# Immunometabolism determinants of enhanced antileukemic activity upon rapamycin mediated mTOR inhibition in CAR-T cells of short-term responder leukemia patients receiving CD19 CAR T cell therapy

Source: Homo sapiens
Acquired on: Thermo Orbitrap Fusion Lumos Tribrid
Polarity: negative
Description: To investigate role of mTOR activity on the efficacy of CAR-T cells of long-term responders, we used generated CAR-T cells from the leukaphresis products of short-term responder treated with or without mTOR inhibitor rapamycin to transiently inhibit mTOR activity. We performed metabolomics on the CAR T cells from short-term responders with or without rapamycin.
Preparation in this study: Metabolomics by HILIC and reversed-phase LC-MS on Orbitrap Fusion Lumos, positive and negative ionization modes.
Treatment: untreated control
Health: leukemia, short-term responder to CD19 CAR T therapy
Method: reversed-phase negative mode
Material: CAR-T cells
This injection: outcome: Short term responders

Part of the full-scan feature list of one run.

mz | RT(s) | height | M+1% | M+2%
281.7642 | 1078 | 1.1e5 | - | -
246.8865 | 1078 | 9.6e4 | - | -
316.7791 | 1078 | 9.2e4 | - | -
203.7991 | 1078 | 9.0e4 | - | -
287.7759 | 1078 | 7.8e4 | - | -
258.8191 | 1078 | 7.3e4 | - | -
221.9030 | 1078 | 6.9e4 | - | -
132.9235 | 1079 | 4.0e5 | - | -
297.7336 | 1079 | 3.5e5 | 13 | 49
159.8602 | 1079 | 3.4e5 | - | -
295.7366 | 1079 | 2.9e5 | 12 | -
136.8918 | 1079 | 2.5e5 | - | -
341.7190 | 1079 | 1.4e5 | 25 | 66
119.9470 | 1079 | 1.1e5 | - | -
218.8527 | 1079 | 9.0e4 | - | -
200.8589 | 1079 | 8.7e4 | - | -
311.8336 | 1079 | 8.3e4 | - | -
261.8509 | 1080 | 7.2e5 | 14 | 4
100.9337 | 1080 | 6.6e5 | - | -
161.9137 | 1080 | 5.7e5 | - | -
201.9061 | 1080 | 3.9e5 | - | -
273.8272 | 1080 | 3.7e5 | - | -
275.8241 | 1080 | 3.6e5 | - | -
404.0569 | 1080 | 2.1e5 | 20 | -
184.9160 | 1080 | 1.3e5 | - | -
268.8124 | 1080 | 1.0e5 | - | -
259.8559 | 1080 | 9.6e4 | - | -
257.8566 | 1080 | 7.0e4 | - | -
222.8300 | 1080 | 7.1e5 | - | -
224.8271 | 1080 | 6.8e5 | - | -
226.8241 | 1080 | 2.2e5 | - | -
278.8411 | 1080 | 1.3e5 | - | -
329.8386 | 1080 | 1.2e5 | - | -
277.8211 | 1080 | 1.1e5 | - | -
135.8948 | 1080 | 8.9e4 | - | -
101.9338 | 1080 | 7.4e4 | - | -
245.8948 | 1081 | 3.0e5 | - | -
234.8559 | 1081 | 2.5e5 | - | -
249.8490 | 1081 | 2.5e5 | - | -
259.8776 | 1081 | 1.9e5 | - | -
209.9490 | 1081 | 1.7e5 | 16 | -
251.8460 | 1081 | 1.6e5 | - | -
225.9266 | 1081 | 1.4e5 | - | -
229.9014 | 1081 | 7.7e4 | - | -
276.8678 | 1081 | 7.3e4 | - | -
269.9064 | 1082 | 1.2e5 | - | -
241.8992 | 1082 | 8.9e4 | - | -
135.9710 | 1086 | 1.6e5 | - | -
199.0071 | 1086 | 1.4e5 | - | -
180.0337 | 1086 | 9.9e4 | - | -
159.0075 | 1086 | 8.7e4 | - | -
283.8559 | 1087 | 1.0e5 | - | -
285.8529 | 1087 | 7.8e4 | - | -
162.9825 | 1091 | 2.6e5 | - | -
118.9925 | 1091 | 1.3e5 | - | -
200.9980 | 1092 | 8.5e4 | - | -
135.9020 | 1094 | 3.5e5 | - | -
199.8988 | 1095 | 1.4e5 | - | -
235.9149 | 1095 | 7.9e4 | - | -
410.8125 | 1095 | 7.9e4 | - | -
235.9120 | 1095 | 7.0e4 | - | -
356.8306 | 1096 | 1.8e5 | - | -
350.8584 | 1096 | 1.2e5 | - | -
227.8944 | 1097 | 5.3e5 | - | -
305.8608 | 1098 | 6.9e4 | - | -
424.1144 | 1098 | 1.4e5 | - | -
342.8249 | 1099 | 1.1e5 | - | -
137.8990 | 1099 | 1.1e5 | - | -
223.9020 | 1099 | 1.0e5 | - | -
498.7840 | 1099 | 1.0e5 | - | -
420.8413 | 1101 | 3.9e5 | - | -
309.8567 | 1102 | 8.8e4 | - | -
353.8558 | 1102 | 8.6e4 | - | -
424.8183 | 1106 | 1.5e5 | - | -
197.9025 | 1106 | 2.8e5 | - | -
